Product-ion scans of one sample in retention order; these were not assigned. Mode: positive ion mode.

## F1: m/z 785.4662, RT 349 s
101.0577 | 5
121.0665 | 4
136.9351 | 4
140.0672 | 7
147.1182 | 4
184.0743 | 5
214.1182 | 7
215.0180 | 4
222.9886 | 4
246.9388 | 6
280.1034 | 6
284.9269 | 4
294.1581 | 5
312.9526 | 6
331.1038 | 6
337.0820 | 5
391.2904 | 5
407.0559 | 5
448.9178 | 5
507.2363 | 6
528.9747 | 7
553.1683 | 5
687.2001 | 4
691.2791 | 5
781.4903 | 5
782.5270 | 13
783.5378 | 5
785.4742 | 100

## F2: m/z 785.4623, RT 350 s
154.0486 | 5
207.1118 | 6
214.1187 | 5
222.7905 | 6
240.9853 | 6
241.0797 | 7
271.1459 | 5
309.0302 | 5
332.9252 | 5
489.2563 | 6
521.0172 | 5
551.2592 | 7
594.7888 | 5
597.0849 | 5
597.1810 | 6
634.8311 | 5
651.9383 | 4
659.1422 | 5
665.4320 | 5
665.9927 | 5
733.0120 | 7
738.9707 | 5
739.4385 | 5
781.5324 | 26
782.1761 | 5
782.5423 | 24
783.5215 | 5
785.4677 | 100

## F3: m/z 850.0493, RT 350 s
81.0151 | 4
137.9879 | 3
164.9553 | 3
167.9395 | 6
175.9927 | 3
212.9140 | 9
227.9222 | 5
228.9089 | 9
232.9229 | 3
234.9630 | 4
245.9387 | 11
247.1421 | 3
248.9187 | 3
283.9714 | 4
292.2463 | 3
310.9371 | 4
374.2035 | 4
411.8598 | 3
414.7787 | 4
429.0647 | 4
538.9374 | 4
583.9641 | 7
661.0515 | 4
670.0025 | 3
675.9656 | 11
808.0013 | 100
809.0052 | 22
850.0434 | 20

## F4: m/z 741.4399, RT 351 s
119.0834 | 5
192.0318 | 6
192.9236 | 5
240.0011 | 5
243.0878 | 5
248.8065 | 5
253.0993 | 5
262.1514 | 6
265.0861 | 5
297.9308 | 5
321.2153 | 5
370.7461 | 9
371.9351 | 6
376.9812 | 5
395.1998 | 7
400.2364 | 9
470.8065 | 5
481.1416 | 9
503.1100 | 5
540.9188 | 6
552.9439 | 8
569.2846 | 5
619.0852 | 6
737.4891 | 23
738.5014 | 19
739.4803 | 6
739.5468 | 9
741.4397 | 100

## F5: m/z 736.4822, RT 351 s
80.9480 | 20
89.0624 | 27
105.1145 | 21
107.0653 | 20
115.9636 | 19
116.0754 | 18
121.0647 | 38
133.0862 | 38
167.1021 | 16
175.1093 | 23
200.8622 | 18
233.1839 | 27
253.0337 | 23
304.2366 | 22
310.9546 | 18
314.9247 | 19
318.8264 | 21
321.2484 | 17
337.1798 | 24
351.9186 | 22
380.9310 | 21
423.7035 | 18
430.8592 | 19
450.8704 | 18
483.1084 | 17
547.3300 | 17
682.3938 | 23
736.4843 | 100

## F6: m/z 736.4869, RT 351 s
89.0571 | 10
119.0848 | 8
121.0648 | 7
125.0027 | 7
131.0737 | 7
161.0794 | 9
165.1023 | 8
172.0332 | 10
215.0020 | 7
233.1884 | 15
249.1410 | 8
278.9236 | 8
353.2379 | 9
363.1881 | 8
399.2267 | 8
434.1998 | 7
498.1113 | 7
547.3304 | 16
548.3549 | 16
548.9467 | 8
567.1686 | 7
573.3960 | 8
586.8525 | 9
607.5017 | 7
613.8320 | 10
693.4679 | 7
732.5379 | 7
736.4888 | 100

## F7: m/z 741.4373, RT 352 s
145.0142 | 6
150.0996 | 5
163.1100 | 4
184.0730 | 5
204.0954 | 7
213.1132 | 6
242.8410 | 5
257.1308 | 5
259.9570 | 7
280.9958 | 5
306.8158 | 4
365.2001 | 6
407.0504 | 5
421.2109 | 5
442.8911 | 5
510.2248 | 6
511.1596 | 6
578.6306 | 5
584.1653 | 5
669.3486 | 9
669.4291 | 6
696.4590 | 8
737.4952 | 22
738.3829 | 6
738.4976 | 20
738.5154 | 21
738.6328 | 5
741.4412 | 100

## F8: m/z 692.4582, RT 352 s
87.0417 | 11
118.0809 | 13
119.0522 | 12
135.0850 | 14
143.0058 | 13
147.0793 | 13
176.8829 | 12
179.0017 | 12
203.9900 | 11
221.1405 | 11
233.1885 | 13
234.1920 | 17
249.1305 | 29
255.0952 | 12
274.9724 | 12
277.2196 | 23
289.8005 | 13
351.0070 | 10
356.1966 | 13
441.1030 | 15
463.2074 | 12
471.0214 | 12
503.0519 | 13
505.0087 | 13
664.6401 | 13
676.4259 | 18
689.4876 | 13
692.4554 | 100

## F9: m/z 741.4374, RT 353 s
88.0471 | 6
145.1220 | 6
163.0341 | 8
170.0607 | 7
174.8772 | 6
184.9521 | 8
199.0552 | 6
209.0764 | 7
255.1290 | 7
265.9498 | 7
285.8192 | 9
305.0023 | 6
317.9845 | 5
323.1385 | 6
325.1890 | 9
337.1073 | 8
345.2221 | 5
350.7970 | 9
359.1712 | 6
381.1083 | 6
381.2077 | 8
401.2153 | 8
409.0845 | 6
430.9912 | 6
624.8478 | 8
737.4974 | 23
738.5117 | 17
741.4418 | 100

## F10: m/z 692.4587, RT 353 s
85.0305 | 15
85.0628 | 16
119.0743 | 14
133.0856 | 32
135.0869 | 15
140.0816 | 15
151.1482 | 16
177.1194 | 17
216.1324 | 14
233.1945 | 14
277.2237 | 17
330.9993 | 26
338.1075 | 16
348.7657 | 14
365.1357 | 34
374.8383 | 16
396.1091 | 15
408.0304 | 14
514.9612 | 15
543.2578 | 14
567.9575 | 14
572.9166 | 14
611.6453 | 14
622.5056 | 15
648.4404 | 24
663.9093 | 15
677.4283 | 18
692.4589 | 100

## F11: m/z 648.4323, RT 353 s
115.0523 | 12
118.0770 | 11
133.0921 | 16
139.0036 | 11
141.0669 | 12
148.0820 | 10
177.1216 | 28
178.1298 | 27
196.9697 | 10
205.1075 | 10
233.1909 | 10
241.8256 | 10
249.1325 | 22
309.9253 | 11
312.7157 | 10
333.1319 | 10
337.1056 | 100
338.1115 | 10
349.9817 | 10
362.9238 | 12
429.1894 | 9
441.1993 | 10
483.9923 | 10
492.2853 | 12
517.1796 | 11
582.8505 | 10
607.3759 | 10
648.4324 | 82

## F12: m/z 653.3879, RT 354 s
99.0409 | 2
105.0316 | 3
111.0401 | 3
139.0695 | 3
149.9963 | 2
170.9447 | 2
186.0824 | 2
227.0943 | 3
234.1992 | 4
263.0493 | 3
280.9879 | 4
307.2564 | 2
312.1546 | 2
337.1068 | 62
338.1128 | 7
339.2277 | 3
341.3784 | 3
363.0702 | 4
365.1498 | 3
374.2032 | 3
436.0942 | 3
484.0543 | 3
512.0034 | 4
523.5926 | 3
649.8065 | 2
650.4434 | 5
651.4546 | 3
653.3894 | 100

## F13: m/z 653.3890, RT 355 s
97.0635 | 6
121.9975 | 6
140.9126 | 5
143.9572 | 5
181.0524 | 5
184.0693 | 6
214.0836 | 4
229.0700 | 5
237.0092 | 5
271.1148 | 4
331.1324 | 4
336.2011 | 5
336.9975 | 5
337.1036 | 53
338.1126 | 17
339.1108 | 7
344.0120 | 5
361.2365 | 5
374.2201 | 7
384.7491 | 5
443.3871 | 5
521.0994 | 5
522.8990 | 5
541.2526 | 5
594.9406 | 6
632.6367 | 5
650.4591 | 9
653.3893 | 100

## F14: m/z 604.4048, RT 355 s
80.9434 | 9
89.0647 | 11
133.0833 | 37
189.9348 | 10
192.9081 | 11
193.0838 | 12
205.1055 | 22
212.9708 | 15
221.1329 | 10
233.1917 | 31
278.1894 | 15
279.0170 | 13
281.0971 | 11
286.0641 | 16
288.9036 | 11
302.9237 | 11
322.2079 | 10
337.1143 | 19
377.0312 | 13
401.2476 | 11
403.2451 | 11
460.2198 | 13
475.2051 | 11
526.9604 | 12
527.2430 | 11
536.8488 | 15
559.3975 | 35
604.4002 | 100

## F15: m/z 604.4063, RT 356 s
116.9148 | 37
128.9230 | 37
133.0875 | 39
147.0815 | 80
165.0888 | 35
167.1060 | 40
178.1234 | 42
208.9540 | 38
249.1345 | 43
275.0007 | 38
277.2154 | 97
286.9737 | 38
319.0307 | 37
320.9344 | 47
321.2480 | 62
362.7435 | 36
445.0470 | 38
447.2610 | 48
471.1255 | 36
471.5013 | 45
485.4178 | 49
493.2631 | 45
510.0964 | 35
519.0355 | 37
541.3624 | 38
542.3845 | 37
559.3946 | 100
560.3904 | 38

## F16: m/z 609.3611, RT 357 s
99.0045 | 10
149.0640 | 9
154.9810 | 7
159.9962 | 10
183.0628 | 7
191.0663 | 8
207.0624 | 8
220.9582 | 9
223.1637 | 10
231.0523 | 8
287.1049 | 9
315.1802 | 10
325.1592 | 7
331.1177 | 8
333.1670 | 8
339.2277 | 8
381.0090 | 8
403.1617 | 9
414.8868 | 8
419.2432 | 9
421.0720 | 9
429.0096 | 9
548.3752 | 12
550.7295 | 13
563.3560 | 8
606.4164 | 29
607.4099 | 13
609.3582 | 100

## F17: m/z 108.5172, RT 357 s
86.0068 | 23
87.0048 | 100
96.0103 | 73
96.1231 | 7
99.9476 | 6
106.0145 | 13
106.0789 | 10

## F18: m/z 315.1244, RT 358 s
77.0380 | 13
95.0993 | 6
97.9911 | 6
105.0341 | 41
120.0831 | 5
141.9983 | 6
149.0331 | 6
149.0600 | 100
151.0780 | 6
176.0385 | 6
181.0645 | 3
188.0004 | 5
189.0766 | 4
226.8977 | 6
238.9714 | 8
246.9119 | 5
251.1420 | 7
274.9626 | 5
299.2641 | 4
313.3546 | 6

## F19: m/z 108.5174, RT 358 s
77.9963 | 17
81.0721 | 21
87.0046 | 100
87.0362 | 11
90.9023 | 9
94.0703 | 4
96.0105 | 30
97.0099 | 12
105.0048 | 12
105.0157 | 11
106.0163 | 22

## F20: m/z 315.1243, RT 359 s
91.0580 | 6
95.0500 | 3
95.0861 | 4
105.0337 | 58
105.9260 | 3
130.9325 | 8
149.0211 | 2
149.0599 | 100
150.0664 | 17
150.9601 | 6
165.0048 | 7
184.0391 | 3
202.8725 | 2
213.0477 | 6
217.8566 | 4
222.1008 | 5
248.0446 | 4
296.8868 | 4
298.1103 | 3
299.1624 | 5
313.1616 | 7

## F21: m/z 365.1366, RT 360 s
96.9371 | 3
123.1209 | 6
147.8818 | 3
151.0439 | 3
154.9144 | 3
155.0257 | 4
174.1237 | 5
181.0163 | 5
186.8997 | 3
186.9954 | 5
191.0624 | 4
192.9979 | 4
204.8449 | 4
206.8296 | 4
243.0911 | 6
245.2937 | 6
261.0136 | 4
263.1274 | 4
283.0215 | 5
305.2404 | 7
327.2715 | 3
331.0087 | 4
363.2068 | 4
365.1402 | 100

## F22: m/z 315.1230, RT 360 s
97.1002 | 6
105.0333 | 28
116.9865 | 2
121.0677 | 5
126.0661 | 4
139.0957 | 5
146.9955 | 5
149.0600 | 100
150.0627 | 14
151.1498 | 3
164.0393 | 5
181.0838 | 5
183.0103 | 4
188.9693 | 4
245.0536 | 4
259.8985 | 4
268.0030 | 5
277.1835 | 7
292.9144 | 3
299.0623 | 5

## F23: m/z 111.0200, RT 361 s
78.9993 | 8
82.9962 | 11
87.0031 | 15
88.0034 | 79
88.0229 | 10
89.0032 | 8
92.9035 | 4
93.0721 | 4
93.9950 | 5
96.0081 | 4
97.0087 | 100
98.0101 | 9
99.9535 | 4
100.0121 | 7
106.0143 | 16
106.0349 | 7
107.0125 | 10
109.0219 | 5

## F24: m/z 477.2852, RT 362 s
86.0935 | 5
112.9176 | 7
116.9890 | 7
117.9307 | 6
135.8648 | 9
144.0243 | 7
161.0116 | 6
169.0167 | 8
173.9806 | 7
235.0431 | 5
250.0471 | 7
263.0757 | 5
276.7690 | 5
286.1731 | 9
317.0086 | 12
319.2582 | 6
331.2107 | 8
340.8238 | 5
414.1927 | 8
416.9820 | 5
417.2761 | 6
419.2545 | 8
421.0415 | 6
464.9962 | 5
474.3511 | 5
475.3027 | 5
475.3506 | 8
477.2821 | 100

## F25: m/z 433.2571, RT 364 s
82.0034 | 8
84.9566 | 7
89.0490 | 8
111.9671 | 5
189.8677 | 6
191.1188 | 7
210.9846 | 7
213.0434 | 11
231.1023 | 5
276.9890 | 8
283.0964 | 7
292.8579 | 8
311.2915 | 9
334.0523 | 8
334.7907 | 6
337.0449 | 7
356.3052 | 10
365.1174 | 12
374.2516 | 7
376.1992 | 5
396.7090 | 13
416.0464 | 7
416.2161 | 6
417.2398 | 6
430.2650 | 7
431.2348 | 7
431.2881 | 19
433.2620 | 100

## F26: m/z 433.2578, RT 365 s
77.0045 | 14
82.9491 | 20
87.0815 | 20
98.9822 | 14
119.9168 | 11
121.0619 | 13
123.0796 | 17
150.9861 | 15
162.1014 | 12
172.9944 | 18
205.9609 | 14
215.0209 | 12
224.8088 | 15
251.9216 | 15
262.8965 | 15
269.0712 | 9
298.0673 | 16
307.7869 | 12
314.9669 | 14
320.9092 | 15
364.1226 | 11
373.0722 | 9
380.9218 | 12
381.1596 | 14
390.8700 | 12
396.0713 | 14
412.1895 | 11
433.2570 | 100

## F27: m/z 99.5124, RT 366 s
76.0156 | 11
78.9989 | 30
79.9978 | 4
87.0050 | 43
88.0032 | 39
91.0141 | 12
94.0281 | 11
96.0091 | 38
97.0101 | 100
97.0283 | 23
97.0897 | 10
98.0025 | 13

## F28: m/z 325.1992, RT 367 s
80.9503 | 33
95.0151 | 100
101.0141 | 15
123.0406 | 33
123.1132 | 20
130.0038 | 26
133.0858 | 21
146.9944 | 17
153.0878 | 14
158.9716 | 14
160.9925 | 17
177.1343 | 18
180.0292 | 21
191.9865 | 20
207.1790 | 15
214.9665 | 14
220.0605 | 21
230.8706 | 18
233.1621 | 31
239.0593 | 18
261.0991 | 14
261.9055 | 29
265.2541 | 24
270.1375 | 15
280.1292 | 19
280.9913 | 18
309.0746 | 18
309.2112 | 12

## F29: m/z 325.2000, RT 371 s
77.0047 | 14
82.9454 | 6
95.0155 | 15
118.9731 | 6
119.0868 | 11
122.1024 | 6
137.0595 | 7
142.9503 | 6
164.1169 | 7
169.0223 | 7
174.9892 | 6
186.0928 | 7
212.1132 | 8
223.1684 | 6
229.1600 | 8
249.2442 | 6
250.1231 | 7
250.1796 | 7
253.0311 | 6
269.1309 | 11
279.1308 | 8
283.0156 | 7
302.9168 | 8
303.0340 | 6
305.2522 | 7
307.2644 | 9
309.2551 | 6
325.2040 | 100

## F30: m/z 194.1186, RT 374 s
95.0502 | 17
102.0322 | 19
107.0516 | 15
135.0437 | 28
137.0938 | 13
149.9629 | 14
169.9510 | 12
180.9068 | 14
194.1214 | 100

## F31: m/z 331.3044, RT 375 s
81.0370 | 14
95.0117 | 16
105.0307 | 43
131.0836 | 14
139.0055 | 11
149.0611 | 100
151.9360 | 13
163.9558 | 15
176.0114 | 12
176.9792 | 17
188.0890 | 21
197.0151 | 15
206.7976 | 10
207.0769 | 18
211.0612 | 11
221.1015 | 16
223.1186 | 11
253.0355 | 14
259.8616 | 15
261.2298 | 18
277.8696 | 14
279.2374 | 14
285.0619 | 14
286.0130 | 15
312.1426 | 15
315.1917 | 15
329.1663 | 11
329.2908 | 16

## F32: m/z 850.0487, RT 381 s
99.0809 | 3
125.0431 | 3
153.0054 | 3
164.9593 | 3
187.9483 | 4
195.0595 | 3
216.9924 | 3
218.9771 | 3
225.9296 | 5
227.9266 | 10
228.9080 | 9
242.9261 | 3
245.9370 | 3
246.9139 | 3
256.9680 | 3
294.9526 | 3
426.8721 | 4
446.8917 | 3
528.9443 | 3
563.9692 | 7
602.9410 | 5
617.5009 | 3
627.5249 | 3
766.8776 | 4
792.2974 | 3
808.0048 | 100
809.0062 | 18
850.0485 | 11

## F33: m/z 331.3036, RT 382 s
77.0032 | 9
81.0743 | 14
85.0999 | 13
94.8994 | 10
97.1008 | 13
99.0615 | 12
117.0730 | 17
124.0853 | 10
131.0761 | 17
145.0119 | 14
145.1034 | 12
149.0601 | 100
157.0141 | 7
161.0612 | 12
187.0300 | 14
205.0388 | 13
211.0948 | 13
215.0506 | 14
237.9172 | 15
250.8939 | 10
254.0937 | 9
269.0574 | 10
269.8411 | 10
313.2883 | 24
314.2946 | 11
321.8372 | 10
329.1324 | 6
329.1683 | 9

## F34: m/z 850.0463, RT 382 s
135.0069 | 9
151.0432 | 9
153.0044 | 9
155.9789 | 11
232.9136 | 9
236.9613 | 11
243.9357 | 10
245.9360 | 11
248.9183 | 10
296.7947 | 12
299.9336 | 12
339.1865 | 9
431.9394 | 11
452.9557 | 10
471.9503 | 9
511.2027 | 29
543.9747 | 10
544.8691 | 9
563.9630 | 16
621.6144 | 9
675.9692 | 14
694.0523 | 13
704.7313 | 10
780.9783 | 9
807.9968 | 100
808.9414 | 9
808.9880 | 28
850.0411 | 13

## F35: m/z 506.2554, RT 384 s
79.0529 | 5
80.9484 | 2
85.0280 | 5
101.0220 | 3
105.0694 | 100
106.0745 | 15
111.0441 | 2
113.0589 | 2
119.0473 | 12
121.0640 | 4
122.0987 | 2
129.0549 | 2
153.0407 | 2
162.8628 | 2
164.9864 | 2
185.0893 | 3
209.1517 | 2
248.9156 | 2
249.1144 | 16
250.9686 | 2
293.1141 | 2
301.1096 | 2
369.1382 | 3
383.1556 | 3
407.0940 | 3
489.2397 | 5
490.2311 | 3
491.2301 | 2

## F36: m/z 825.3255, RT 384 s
124.0829 | 1
215.0655 | 2
229.9748 | 3
250.1078 | 2
265.0462 | 2
284.9117 | 3
294.1324 | 2
299.8829 | 2
318.1546 | 2
337.1068 | 14
338.1141 | 4
359.1522 | 2
385.1676 | 2
391.1467 | 5
394.9570 | 2
464.2116 | 3
476.1787 | 1
489.2161 | 1
511.1239 | 1
511.2108 | 100
512.2120 | 25
513.2126 | 3
514.2135 | 2
531.2393 | 2
597.9456 | 2
600.7444 | 1
656.0710 | 1
822.0330 | 2

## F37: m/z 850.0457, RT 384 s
111.1190 | 8
119.0472 | 7
155.9849 | 5
227.9300 | 8
228.9129 | 11
239.9924 | 4
245.9514 | 12
246.9220 | 5
321.2192 | 5
328.9698 | 5
352.9406 | 4
365.1542 | 4
383.1495 | 5
489.2365 | 7
511.2103 | 53
512.2128 | 12
513.2153 | 7
563.9638 | 8
569.1122 | 5
655.9656 | 8
656.9686 | 6
675.9813 | 21
678.0057 | 6
807.6404 | 4
807.9142 | 11
807.9967 | 100
808.9969 | 16
850.0553 | 20

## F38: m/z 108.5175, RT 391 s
80.0502 | 14
85.0065 | 21
86.0049 | 13
87.0044 | 100
90.9079 | 11
96.0106 | 56
97.1323 | 7
98.0052 | 20
105.0130 | 5

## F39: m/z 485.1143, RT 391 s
97.0596 | 6
175.0354 | 5
176.9332 | 5
205.0164 | 6
207.0349 | 5
209.0259 | 5
209.1205 | 4
210.0158 | 4
223.0695 | 5
231.9587 | 6
233.0753 | 6
237.0220 | 4
285.0320 | 4
293.1783 | 5
295.1187 | 5
295.1492 | 6
298.0829 | 6
299.0659 | 4
300.0568 | 6
317.1185 | 4
339.2146 | 4
385.1934 | 4
410.0562 | 3
424.0036 | 7
442.0314 | 5
459.0931 | 4
461.2418 | 4
485.1140 | 100

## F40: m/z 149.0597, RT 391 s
95.0492 | 16
105.0361 | 21
106.0343 | 13
115.9622 | 8
116.9725 | 29
130.9797 | 10
149.0579 | 100

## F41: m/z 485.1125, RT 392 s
80.9483 | 4
121.1024 | 4
180.9642 | 4
184.0865 | 4
191.9995 | 4
205.0817 | 3
207.9195 | 4
218.0186 | 4
223.1018 | 4
225.0427 | 8
227.0393 | 10
235.0902 | 4
257.9658 | 4
281.0439 | 4
283.1230 | 3
296.0475 | 3
296.9799 | 5
299.0874 | 4
300.0676 | 4
318.8182 | 4
337.1043 | 4
337.1408 | 4
371.0939 | 4
375.0818 | 3
395.0475 | 5
404.0614 | 4
442.8276 | 5
485.1177 | 100

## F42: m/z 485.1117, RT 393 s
83.0837 | 5
84.0437 | 7
114.9181 | 6
126.9292 | 6
137.0934 | 6
150.0596 | 8
157.0272 | 9
169.0499 | 8
173.0748 | 5
194.9434 | 8
197.0653 | 7
199.0665 | 8
211.0086 | 6
220.0911 | 12
222.9781 | 8
224.0757 | 6
226.0391 | 8
231.0752 | 9
265.0262 | 6
285.0427 | 5
290.9585 | 7
296.0965 | 6
303.0680 | 11
357.0698 | 8
365.7857 | 7
381.2527 | 5
427.8726 | 10
485.1176 | 100

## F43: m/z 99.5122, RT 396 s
77.9971 | 17
79.0012 | 15
87.0021 | 28
88.0025 | 24
88.9989 | 6
93.0010 | 12
97.0088 | 100
98.0060 | 23

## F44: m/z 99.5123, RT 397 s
87.0024 | 26
88.0046 | 100
97.0102 | 90
98.0063 | 77

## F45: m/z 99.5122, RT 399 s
76.9334 | 4
78.9977 | 10
80.9315 | 4
85.0203 | 3
88.0047 | 35
94.0266 | 4
97.0092 | 100
97.0293 | 9
98.0091 | 6

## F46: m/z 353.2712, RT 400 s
77.0069 | 100
85.0476 | 37
96.0913 | 30
99.0644 | 32
101.0403 | 32
116.9737 | 35
118.0706 | 27
121.0679 | 59
125.0781 | 44
131.0873 | 44
137.9229 | 29
147.0869 | 30
149.1022 | 30
161.1036 | 34
179.0931 | 30
213.0539 | 41
234.9237 | 28
235.1151 | 37
245.1865 | 28
273.0812 | 30
295.2843 | 29
301.2072 | 28
305.9891 | 37
313.2929 | 97
314.1053 | 36
330.1125 | 43
331.3063 | 64
338.1994 | 27

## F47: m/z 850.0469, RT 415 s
80.9506 | 3
86.0980 | 3
124.0746 | 4
154.9957 | 3
164.9588 | 6
168.9199 | 3
175.9848 | 3
225.9356 | 9
245.9430 | 10
253.9860 | 4
256.9675 | 3
269.9407 | 4
339.9611 | 3
357.1412 | 3
363.1868 | 4
367.8575 | 3
471.9588 | 3
515.2079 | 3
526.6566 | 4
649.0858 | 3
675.9922 | 11
676.9982 | 4
719.0029 | 4
738.6859 | 4
788.0325 | 4
807.9991 | 100
808.9940 | 11
850.0462 | 6

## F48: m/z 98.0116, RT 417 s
88.0034 | 100
88.5608 | 13

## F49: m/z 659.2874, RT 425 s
125.0210 | 3
146.0943 | 3
169.0827 | 3
177.1226 | 5
216.1693 | 3
218.9978 | 4
224.9956 | 4
283.2682 | 4
287.8261 | 3
321.1906 | 3
337.1180 | 4
380.2518 | 3
391.1642 | 3
392.1679 | 5
429.2762 | 3
435.0417 | 3
493.2801 | 3
495.6967 | 3
517.1864 | 3
527.1933 | 6
528.2887 | 3
581.2339 | 3
582.2485 | 3
628.9692 | 3
638.3051 | 3
656.3742 | 3
657.7484 | 4
659.2881 | 100

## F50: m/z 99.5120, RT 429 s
78.9974 | 15
84.9475 | 9
88.0044 | 100
89.0015 | 19
96.0077 | 9
97.0095 | 93
98.0073 | 41

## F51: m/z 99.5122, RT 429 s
78.9995 | 18
79.9971 | 7
88.0051 | 41
88.0580 | 8
88.1000 | 3
93.0039 | 9
96.0136 | 4
97.0099 | 100
98.0058 | 23

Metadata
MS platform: maXis
Sample: run type: blank
Data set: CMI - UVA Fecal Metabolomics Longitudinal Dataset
